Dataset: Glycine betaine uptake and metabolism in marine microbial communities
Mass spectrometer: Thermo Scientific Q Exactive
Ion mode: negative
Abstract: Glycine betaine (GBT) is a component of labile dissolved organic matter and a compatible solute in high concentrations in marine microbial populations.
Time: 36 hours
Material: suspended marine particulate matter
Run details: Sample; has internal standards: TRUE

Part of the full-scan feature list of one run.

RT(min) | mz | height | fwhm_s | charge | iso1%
14.52 | 157.0512 | 6.9e5 | 7 | - | -
14.52 | 95.0240 | 6.7e5 | 4 | - | -
14.52 | 65.9972 | 6.7e5 | 10 | - | -
14.52 | 98.0236 | 6.7e5 | 4 | - | -
14.52 | 130.0401 | 6.5e5 | 7 | - | -
14.52 | 81.0446 | 5.7e5 | 36 | - | -
14.52 | 186.0780 | 5.5e5 | 7 | - | -
14.52 | 189.0777 | 5.4e5 | 9 | - | -
14.52 | 93.0083 | 5.3e5 | 3 | - | -
14.52 | 110.0348 | 5.0e5 | 11 | - | -
14.52 | 149.0460 | 4.9e5 | 7 | - | -
14.52 | 99.0189 | 4.9e5 | 4 | - | -
14.52 | 138.0663 | 4.3e5 | 8 | - | -
14.52 | 69.0082 | 4.3e5 | 10 | - | -
14.52 | 162.0665 | 4.1e5 | 23 | - | -
14.52 | 147.0668 | 4.0e5 | 9 | - | -
14.52 | 177.0776 | 3.6e5 | 7 | - | -
14.52 | 111.0189 | 3.5e5 | 6 | - | -
14.52 | 116.0244 | 3.4e5 | 6 | - | -
14.52 | 67.0290 | 3.3e5 | 12 | - | -
14.52 | 144.0558 | 3.2e5 | 7 | - | -
14.52 | 76.9868 | 3.1e5 | 8 | - | -
14.52 | 146.0715 | 3.0e5 | 10 | - | -
14.52 | 161.0461 | 3.0e5 | 17 | - | -
14.52 | 216.0889 | 2.5e5 | 7 | - | -
14.52 | 135.0555 | 2.4e5 | 11 | - | -
14.52 | 225.0894 | 2.4e5 | 7 | - | -
14.52 | 146.0351 | 2.3e5 | 24 | - | -
14.52 | 134.0714 | 2.2e5 | 6 | - | -
14.52 | 140.0456 | 2.1e5 | 9 | - | -
14.52 | 120.0193 | 1.8e5 | 10 | - | -
14.52 | 183.0671 | 1.4e5 | 8 | - | -
14.54 | 222.9146 | 1.1e5 | 6 | - | -
14.54 | 105.9348 | 1.1e5 | 12 | - | -
14.54 | 293.1761 | 1.1e5 | 9 | - | -
14.56 | 61.0173 | 6.6e5 | 6 | - | -
14.56 | 175.0243 | 2.2e5 | 10 | - | -
14.62 | 114.9352 | 1.9e5 | 47 | - | -
14.63 | 199.1698 | 1.1e5 | 11 | - | -
14.65 | 128.0343 | 8.8e4 | 6 | - | -
14.65 | 98.9548 | 8.3e4 | 5 | - | -
14.67 | 60.8695 | 7.3e5 | 9 | - | -
14.67 | 227.9925 | 1.9e5 | 34 | - | -
14.67 | 166.0536 | 1.5e5 | 53 | - | -
14.67 | 72.9920 | 1.4e5 | 11 | - | -
14.70 | 206.9522 | 1.4e5 | 11 | - | -
14.71 | 240.8711 | 1.6e5 | 10 | - | -
14.71 | 171.1383 | 1.4e5 | 37 | - | -
14.71 | 105.9348 | 1.1e5 | 8 | - | -
14.75 | 131.0354 | 7.7e5 | 4 | - | -
14.75 | 134.0350 | 6.6e5 | 5 | - | -
14.75 | 60.8695 | 6.5e5 | 8 | - | -
14.75 | 163.0618 | 6.2e5 | 8 | - | -
14.75 | 130.0401 | 6.1e5 | 8 | - | -
14.75 | 122.0349 | 5.9e5 | 6 | - | -
14.75 | 105.0447 | 5.7e5 | 6 | - | -
14.75 | 125.0346 | 2.5e5 | 11 | - | -
14.75 | 173.0825 | 2.0e5 | 10 | - | -
14.75 | 117.0183 | 2.0e5 | 11 | - | -
14.75 | 133.0592 | 1.1e5 | 10 | - | -
14.75 | 113.0346 | 1.1e5 | 11 | - | -
14.78 | 176.9320 | 1.3e5 | 10 | - | -
14.79 | 60.9667 | 7.9e5 | 8 | - | -
14.79 | 61.0271 | 3.6e5 | 27 | - | -
14.81 | 101.0345 | 1.3e5 | 18 | - | -
14.83 | 101.0233 | 1.3e5 | 40 | - | -
14.84 | 61.0174 | 4.5e5 | 5 | - | -
14.84 | 60.9775 | 2.2e5 | 6 | - | -
14.84 | 227.9901 | 1.7e5 | 16 | - | -
14.86 | 61.9982 | 2.1e5 | 10 | - | -
14.87 | 123.9010 | 1.6e5 | 81 | - | -
14.87 | 100.0030 | 9.9e4 | 7 | - | -
14.87 | 199.1700 | 9.7e4 | 7 | - | -
14.89 | 60.8696 | 6.5e5 | 14 | - | -
14.89 | 72.0079 | 1.8e5 | 16 | - | -
14.92 | 198.0781 | 2.8e5 | 18 | - | -
14.92 | 84.0079 | 2.4e5 | 40 | - | -
14.92 | 80.0106 | 1.7e5 | 40 | - | -
14.92 | 339.9045 | 1.6e5 | 12 | - | -
14.94 | 171.0669 | 4.8e5 | 11 | - | -
14.94 | 96.9687 | 3.0e5 | 18 | - | -
14.94 | 90.0086 | 2.9e5 | 14 | - | -
14.94 | 160.0509 | 2.2e5 | 9 | - | -
14.94 | 146.0351 | 2.0e5 | 10 | - | -
14.94 | 202.0731 | 1.7e5 | 6 | - | -
14.94 | 272.9243 | 1.6e5 | 8 | - | -
14.94 | 138.0187 | 1.6e5 | 30 | - | -
14.94 | 144.0558 | 1.5e5 | 13 | - | -
14.94 | 96.0556 | 1.4e5 | 7 | - | -
14.94 | 304.9206 | 1.1e5 | 8 | - | -
14.95 | 227.9937 | 1.9e5 | 26 | - | -
14.95 | 177.0775 | 1.6e5 | 7 | - | -
14.95 | 190.0728 | 1.2e5 | 7 | - | -
14.95 | 173.0825 | 1.2e5 | 7 | - | -
14.95 | 116.0244 | 9.8e4 | 14 | - | -
14.97 | 60.9674 | 4.1e5 | 13 | - | -
14.99 | 145.0511 | 7.2e5 | 8 | - | -
14.99 | 161.0460 | 1.7e5 | 6 | - | -
14.99 | 210.0784 | 1.6e5 | 12 | - | -
14.99 | 149.0460 | 1.2e5 | 9 | - | -
14.99 | 141.0006 | 9.8e4 | 6 | - | -
15.00 | 92.0242 | 6.2e5 | 9 | - | -
15.00 | 148.0507 | 5.2e5 | 11 | - | -
15.00 | 97.0396 | 2.0e5 | 28 | - | -
15.00 | 108.0193 | 2.0e5 | 10 | - | -
15.00 | 125.0346 | 1.8e5 | 17 | - | -
15.00 | 93.0082 | 1.6e5 | 30 | - | -
15.00 | 162.9593 | 1.5e5 | 11 | - | -
15.02 | 115.0026 | 1.3e5 | 9 | - | -
15.02 | 253.9027 | 9.3e4 | 5 | - | -
15.03 | 201.0778 | 1.2e5 | 9 | - | -
15.03 | 256.2367 | 1.2e5 | 8 | - | -
15.11 | 134.9810 | 8.5e4 | 8 | - | -
15.13 | 88.0028 | 1.6e5 | 16 | - | -
15.13 | 72.0079 | 1.5e5 | 7 | - | -
15.16 | 112.9981 | 1.2e5 | 11 | - | -
15.18 | 61.0093 | 1.5e5 | 8 | - | -
15.19 | 180.9575 | 4.2e5 | 122 | - | -
15.19 | 61.0049 | 3.7e5 | 21 | - | -
15.19 | 222.9147 | 2.0e5 | 74 | - | -
15.19 | 160.0508 | 1.1e5 | 6 | - | -
15.22 | 133.0398 | 1.5e5 | 26 | - | -
15.22 | 112.9845 | 1.2e5 | 6 | - | -
15.22 | 135.0555 | 1.1e5 | 12 | - | -
15.22 | 236.9149 | 9.7e4 | 9 | - | -
15.24 | 60.9782 | 2.5e5 | 20 | - | -
15.24 | 144.0558 | 1.5e5 | 12 | - | -
15.24 | 72.0079 | 1.2e5 | 7 | - | -
15.24 | 94.9919 | 1.1e5 | 8 | - | -
15.24 | 183.0669 | 1.0e5 | 8 | - | -
15.27 | 145.0511 | 7.4e5 | 16 | - | -
15.27 | 163.0618 | 5.3e5 | 10 | - | -
15.27 | 134.0350 | 4.5e5 | 16 | - | -
15.27 | 198.0781 | 2.1e5 | 15 | - | -
15.27 | 138.0663 | 2.0e5 | 46 | - | -
15.27 | 137.0347 | 1.7e5 | 11 | - | -
15.27 | 146.0714 | 1.6e5 | 8 | - | -
15.27 | 146.0350 | 1.4e5 | 17 | - | -
15.27 | 80.0105 | 1.2e5 | 7 | - | -
15.27 | 116.0244 | 1.2e5 | 4 | - | -
15.27 | 139.0504 | 1.2e5 | 9 | - | -
15.27 | 166.0615 | 1.0e5 | 12 | - | -
15.29 | 90.0086 | 2.4e5 | 17 | - | -
15.29 | 149.0460 | 1.6e5 | 22 | - | -
15.30 | 61.0174 | 4.7e5 | 16 | - | -
15.32 | 172.0623 | 1.8e5 | 17 | - | -
15.33 | 122.9665 | 1.0e5 | 19 | - | -
15.35 | 339.9045 | 1.6e5 | 22 | - | -
15.35 | 125.0346 | 1.4e5 | 12 | - | -
15.35 | 214.9335 | 1.2e5 | 8 | - | -
15.37 | 122.0349 | 3.7e5 | 15 | - | -
15.37 | 256.9111 | 1.7e5 | 28 | - | -
15.37 | 111.0189 | 1.6e5 | 11 | - | -
15.37 | 152.0457 | 1.3e5 | 10 | - | -
15.38 | 108.0192 | 2.3e5 | 17 | - | -
15.38 | 190.0729 | 1.8e5 | 21 | - | -
15.38 | 173.0462 | 1.3e5 | 30 | - | -
15.40 | 61.0057 | 1.8e5 | 14 | - | -
15.40 | 249.9703 | 1.7e5 | 19 | - | -
15.41 | 190.9744 | 9.8e4 | 10 | - | -
15.43 | 61.0270 | 2.9e5 | 24 | - | -
15.43 | 61.0107 | 1.6e5 | 9 | - | -
15.43 | 72.0079 | 1.3e5 | 7 | - | -
15.43 | 253.9028 | 1.2e5 | 9 | - | -
15.44 | 60.9734 | 2.0e5 | 8 | - | -
15.44 | 304.9207 | 1.3e5 | 12 | - | -
15.46 | 171.1383 | 1.1e5 | 8 | - | -
15.46 | 141.0005 | 9.7e4 | 14 | - | -
15.48 | 227.9941 | 1.8e5 | 8 | - | -
15.49 | 117.9276 | 1.7e5 | 22 | - | -
15.49 | 248.9225 | 1.7e5 | 6 | - | -
15.51 | 215.0739 | 2.1e5 | 72 | - | -
15.51 | 194.9055 | 1.2e5 | 15 | - | -
15.54 | 131.0354 | 7.7e5 | 5 | - | -
15.54 | 130.0400 | 6.7e5 | 5 | - | -
15.54 | 145.0511 | 6.5e5 | 9 | - | -
15.54 | 120.0557 | 6.4e5 | 4 | - | -
15.54 | 148.0508 | 6.0e5 | 8 | - | -
15.54 | 163.0617 | 5.7e5 | 6 | - | -
15.54 | 118.0400 | 5.1e5 | 8 | - | -
15.54 | 171.0669 | 5.1e5 | 6 | - | -
15.54 | 133.0509 | 5.0e5 | 5 | - | -
15.54 | 136.0506 | 4.5e5 | 10 | - | -
15.54 | 159.0669 | 4.2e5 | 4 | - | -
15.54 | 175.0619 | 3.3e5 | 7 | - | -
15.54 | 147.0667 | 3.1e5 | 6 | - | -
15.54 | 187.0620 | 2.7e5 | 3 | - | -
15.54 | 162.0665 | 2.6e5 | 10 | - | -
15.54 | 121.0397 | 2.5e5 | 6 | - | -
15.54 | 198.0782 | 2.0e5 | 12 | - | -
15.54 | 146.0715 | 1.5e5 | 6 | - | -
15.54 | 108.0386 | 1.0e5 | 8 | - | -
15.55 | 60.8695 | 7.2e5 | 36 | - | -
15.57 | 100.0393 | 1.5e5 | 67 | - | -
15.60 | 61.0174 | 3.6e5 | 12 | - | -
15.62 | 76.9688 | 1.5e5 | 14 | - | -
15.62 | 171.1384 | 1.1e5 | 10 | - | -
15.63 | 61.0270 | 3.1e5 | 16 | - | -
15.63 | 88.0028 | 1.3e5 | 11 | - | -
15.65 | 138.0188 | 1.5e5 | 54 | - | -
15.66 | 60.9827 | 7.6e5 | 4 | - | -
15.66 | 96.0080 | 9.6e4 | 13 | - | -
15.68 | 227.9905 | 2.4e5 | 21 | - | -
15.68 | 256.9111 | 1.9e5 | 9 | - | -
15.71 | 60.8696 | 6.9e5 | 10 | - | -
15.71 | 94.9920 | 1.3e5 | 12 | - | -
15.71 | 244.9034 | 1.2e5 | 8 | - | -
15.73 | 198.9555 | 9.3e4 | 4 | - | -
15.76 | 61.0166 | 6.5e5 | 14 | - | -
15.76 | 157.0115 | 1.5e5 | 12 | - | -
15.77 | 121.0285 | 2.8e5 | 50 | - | -
15.79 | 60.9567 | 3.4e5 | 76 | - | -
15.79 | 206.9523 | 1.4e5 | 9 | - | -
15.81 | 165.0187 | 3.7e5 | 17 | - | -
15.81 | 60.9785 | 2.3e5 | 51 | - | -
15.81 | 61.0368 | 1.8e5 | 6 | - | -
15.81 | 60.9734 | 1.5e5 | 15 | - | -
15.81 | 128.0343 | 7.1e4 | 8 | - | -
15.82 | 131.0354 | 6.1e5 | 4 | - | -
15.82 | 93.0083 | 3.1e5 | 11 | - | -
15.82 | 213.0886 | 1.4e5 | 11 | - | -
15.82 | 164.0824 | 1.3e5 | 12 | - | -
15.82 | 346.8778 | 1.1e5 | 9 | - | -
15.84 | 89.0233 | 1.1e5 | 12 | - | -
15.85 | 227.9937 | 1.8e5 | 6 | - | -
15.85 | 256.9467 | 1.1e5 | 6 | - | -
15.87 | 304.9206 | 1.5e5 | 15 | - | -
15.87 | 272.9244 | 1.1e5 | 7 | - | -
15.88 | 61.0270 | 3.2e5 | 63 | - | -
15.88 | 166.0536 | 1.5e5 | 26 | - | -
15.88 | 100.0029 | 1.2e5 | 7 | - | -
15.90 | 115.0390 | 1.4e5 | 61 | - | -
15.93 | 60.8696 | 6.3e5 | 14 | - | -
15.93 | 84.0192 | 1.2e5 | 7 | - | -
15.95 | 105.0447 | 7.9e5 | 5 | - | -
15.95 | 130.0401 | 7.9e5 | 4 | - | -
15.95 | 121.0509 | 7.7e5 | 5 | - | -
15.95 | 118.0400 | 7.4e5 | 4 | - | -
15.95 | 157.0512 | 6.3e5 | 5 | - | -
15.95 | 82.0286 | 6.1e5 | 6 | - | -
15.95 | 133.0510 | 6.1e5 | 4 | - | -
15.95 | 82.0399 | 5.9e5 | 7 | - | -
15.95 | 175.0619 | 5.7e5 | 4 | - | -
15.95 | 171.0669 | 5.6e5 | 7 | - | -
15.95 | 95.0239 | 5.5e5 | 4 | - | -
15.95 | 159.0669 | 5.4e5 | 5 | - | -
15.95 | 90.0086 | 5.4e5 | 5 | - | -
15.95 | 81.0446 | 5.2e5 | 5 | - | -
15.95 | 189.0776 | 5.1e5 | 8 | - | -
15.95 | 107.0240 | 5.0e5 | 4 | - | -
15.95 | 150.0664 | 5.0e5 | 9 | - | -
15.95 | 124.0506 | 4.9e5 | 6 | - | -
15.95 | 186.0780 | 4.6e5 | 7 | - | -
15.95 | 216.0889 | 4.0e5 | 9 | - | -
15.95 | 110.0349 | 3.9e5 | 8 | - | -
15.95 | 111.0553 | 3.8e5 | 5 | - | -
15.95 | 108.0192 | 3.6e5 | 6 | - | -
15.95 | 121.0397 | 3.4e5 | 4 | - | -
15.95 | 173.0462 | 3.3e5 | 5 | - | -
15.95 | 160.0508 | 3.3e5 | 11 | - | -
15.95 | 198.0781 | 3.2e5 | 9 | - | -
15.95 | 177.0775 | 3.2e5 | 24 | - | -
15.95 | 172.0622 | 3.1e5 | 7 | - | -
15.95 | 125.0346 | 3.1e5 | 8 | - | -
15.95 | 144.0557 | 2.9e5 | 4 | - | -
15.95 | 111.0189 | 2.9e5 | 10 | - | -
15.95 | 201.0777 | 2.8e5 | 11 | - | -
15.95 | 173.0826 | 2.7e5 | 9 | - | -
15.95 | 187.0620 | 2.7e5 | 5 | - | -
15.95 | 190.0729 | 2.4e5 | 17 | - | -
15.95 | 133.0397 | 2.1e5 | 11 | - | -
15.95 | 137.0347 | 2.1e5 | 28 | - | -
15.95 | 146.0351 | 1.9e5 | 17 | - | -
15.95 | 134.0714 | 1.8e5 | 9 | - | -
15.95 | 96.0080 | 1.4e5 | 35 | - | -
15.95 | 339.9044 | 1.3e5 | 25 | - | -
15.96 | 92.0494 | 2.1e5 | 79 | - | -
15.96 | 123.9010 | 1.8e5 | 74 | - | -
16.00 | 214.0803 | 1.9e5 | 88 | - | -
16.03 | 105.9348 | 3.4e5 | 5 | - | -
16.03 | 98.9650 | 1.2e5 | 6 | - | -
16.04 | 131.0353 | 7.2e5 | 6 | - | -
16.04 | 122.0349 | 6.3e5 | 9 | - | -
16.04 | 130.0400 | 6.2e5 | 6 | - | -
16.04 | 171.0669 | 5.9e5 | 4 | - | -
16.04 | 157.0512 | 4.9e5 | 4 | - | -
16.04 | 119.0239 | 2.4e5 | 6 | - | -
16.06 | 244.9033 | 1.5e5 | 8 | - | -
16.06 | 110.0430 | 1.2e5 | 8 | - | -
16.07 | 166.0536 | 1.0e5 | 14 | - | -
16.09 | 227.9929 | 1.9e5 | 12 | - | -
16.09 | 80.9156 | 1.1e5 | 8 | - | -
16.11 | 61.0019 | 5.9e5 | 5 | - | -
16.11 | 72.0079 | 1.4e5 | 32 | - | -
16.11 | 115.0390 | 1.1e5 | 8 | - | -
16.14 | 68.0130 | 7.9e5 | 6 | - | -
16.14 | 65.0134 | 6.6e5 | 7 | - | -
16.14 | 66.0086 | 4.2e5 | 5 | - | -
16.14 | 65.9973 | 2.9e5 | 4 | - | -
16.14 | 157.0116 | 1.1e5 | 7 | - | -
16.17 | 60.9786 | 2.8e5 | 38 | - | -
16.17 | 312.9022 | 1.1e5 | 8 | - | -
16.20 | 101.0233 | 1.2e5 | 15 | - | -
16.23 | 202.0731 | 2.2e5 | 9 | - | -
16.23 | 293.1761 | 1.0e5 | 7 | - | -
16.25 | 163.0618 | 5.7e5 | 9 | - | -
16.25 | 136.0506 | 5.4e5 | 7 | - | -
16.25 | 134.0350 | 4.4e5 | 16 | - | -
16.25 | 138.0663 | 2.1e5 | 17 | - | -
16.26 | 122.0349 | 6.8e5 | 6 | - | -
16.26 | 92.0242 | 6.7e5 | 9 | - | -
16.26 | 133.0397 | 1.4e5 | 9 | - | -
16.26 | 100.0029 | 1.1e5 | 8 | - | -
16.26 | 113.0346 | 9.3e4 | 5 | - | -
16.29 | 89.0133 | 1.1e5 | 11 | - | -
16.31 | 61.0167 | 7.9e5 | 9 | - | -
16.31 | 94.9920 | 1.4e5 | 4 | - | -
16.31 | 115.0390 | 1.3e5 | 12 | - | -
16.31 | 190.9743 | 9.9e4 | 12 | - | -
16.33 | 72.9919 | 9.6e4 | 15 | - | -
16.34 | 125.0346 | 1.8e5 | 12 | - | -
16.34 | 135.0555 | 1.5e5 | 9 | - | -
16.34 | 166.0615 | 1.3e5 | 15 | - | -
16.36 | 227.9895 | 2.1e5 | 15 | - | -
16.39 | 60.8695 | 6.4e5 | 19 | - | -
16.42 | 68.0130 | 7.7e5 | 5 | - | -
16.42 | 227.9933 | 1.5e5 | 18 | - | -
16.42 | 265.9103 | 1.2e5 | 8 | - | -
16.44 | 107.0433 | 3.5e5 | 9 | - | -
16.44 | 93.0083 | 2.2e5 | 7 | - | -
16.44 | 171.1381 | 1.1e5 | 5 | - | -
16.44 | 162.9593 | 1.0e5 | 27 | - | -
16.45 | 80.0106 | 1.4e5 | 60 | - | -
16.45 | 166.0537 | 1.1e5 | 8 | - | -
16.47 | 148.0507 | 6.3e5 | 9 | - | -
16.47 | 157.0512 | 4.5e5 | 8 | - | -
16.47 | 189.0776 | 3.2e5 | 14 | - | -
16.47 | 202.0731 | 2.4e5 | 19 | - | -
16.47 | 60.9736 | 2.2e5 | 12 | - | -
16.47 | 117.0185 | 1.6e5 | 9 | - | -
16.47 | 339.9045 | 1.6e5 | 23 | - | -
16.47 | 119.0240 | 1.5e5 | 16 | - | -
16.50 | 66.0085 | 7.1e5 | 8 | - | -
16.50 | 159.0668 | 4.1e5 | 8 | - | -
16.50 | 149.0460 | 3.7e5 | 9 | - | -
16.50 | 110.0348 | 3.7e5 | 9 | - | -
16.50 | 210.0782 | 1.7e5 | 20 | - | -
16.50 | 178.0616 | 1.4e5 | 6 | - | -
16.50 | 204.0888 | 7.8e4 | 11 | - | -
16.51 | 114.9352 | 1.6e5 | 76 | - | -
16.51 | 214.9334 | 1.4e5 | 33 | - | -
16.53 | 289.8974 | 1.8e5 | 9 | - | -
16.53 | 203.9286 | 1.0e5 | 9 | - | -
16.53 | 248.9223 | 1.0e5 | 17 | - | -
16.53 | 157.0116 | 9.7e4 | 8 | - | -
16.55 | 61.0098 | 1.8e5 | 34 | - | -
16.55 | 206.9521 | 1.7e5 | 39 | - | -
16.56 | 205.1594 | 2.0e5 | 22 | - | -
16.56 | 213.0733 | 1.8e5 | 9 | - | -
16.58 | 216.0889 | 2.6e5 | 27 | - | -
16.58 | 100.0029 | 1.7e5 | 9 | - | -
16.58 | 84.0077 | 1.4e5 | 6 | - | -
16.58 | 122.9665 | 1.2e5 | 29 | - | -
16.59 | 60.8696 | 5.8e5 | 8 | - | -
16.59 | 94.9919 | 1.3e5 | 12 | - | -
16.59 | 245.9140 | 1.1e5 | 5 | - | -
16.61 | 127.0502 | 1.7e5 | 9 | - | -
16.61 | 112.9982 | 1.5e5 | 25 | - | -
16.61 | 166.0536 | 1.3e5 | 12 | - | -
16.61 | 240.9462 | 9.4e4 | 9 | - | -
16.63 | 136.0507 | 7.4e5 | 10 | - | -
16.63 | 108.0192 | 3.7e5 | 9 | - | -
16.63 | 65.9972 | 3.0e5 | 6 | - | -
16.63 | 60.9816 | 2.6e5 | 4 | - | -
16.63 | 111.0189 | 2.3e5 | 8 | - | -
16.63 | 140.0456 | 1.5e5 | 16 | - | -
16.66 | 135.9442 | 3.0e5 | 21 | - | -
16.66 | 256.9112 | 1.7e5 | 49 | - | -
16.66 | 152.0457 | 1.4e5 | 7 | - | -
16.67 | 122.0349 | 5.8e5 | 11 | - | -
16.67 | 93.0082 | 4.0e5 | 9 | - | -
16.69 | 120.0557 | 7.6e5 | 10 | - | -
16.69 | 130.0401 | 7.4e5 | 5 | - | -
16.69 | 105.0447 | 6.8e5 | 10 | - | -
16.69 | 90.0086 | 5.3e5 | 9 | - | -
16.69 | 133.0510 | 5.1e5 | 5 | - | -
16.69 | 116.0244 | 2.8e5 | 9 | - | -
16.69 | 89.0133 | 2.1e5 | 12 | - | -
16.69 | 174.0667 | 1.8e5 | 6 | - | -
16.69 | 228.0892 | 1.5e5 | 10 | - | -
16.69 | 117.0189 | 1.5e5 | 23 | - | -
16.69 | 96.0556 | 1.3e5 | 9 | - | -
16.69 | 165.0776 | 1.1e5 | 12 | - | -
16.72 | 94.9795 | 7.7e5 | 64 | - | -
16.72 | 138.0187 | 1.5e5 | 22 | - | -
16.72 | 141.0005 | 1.2e5 | 10 | - | -
16.74 | 227.9892 | 2.2e5 | 34 | - | -
16.74 | 101.0233 | 1.8e5 | 17 | - | -
16.74 | 210.0781 | 1.1e5 | 8 | - | -
16.75 | 88.0029 | 1.3e5 | 7 | - | -
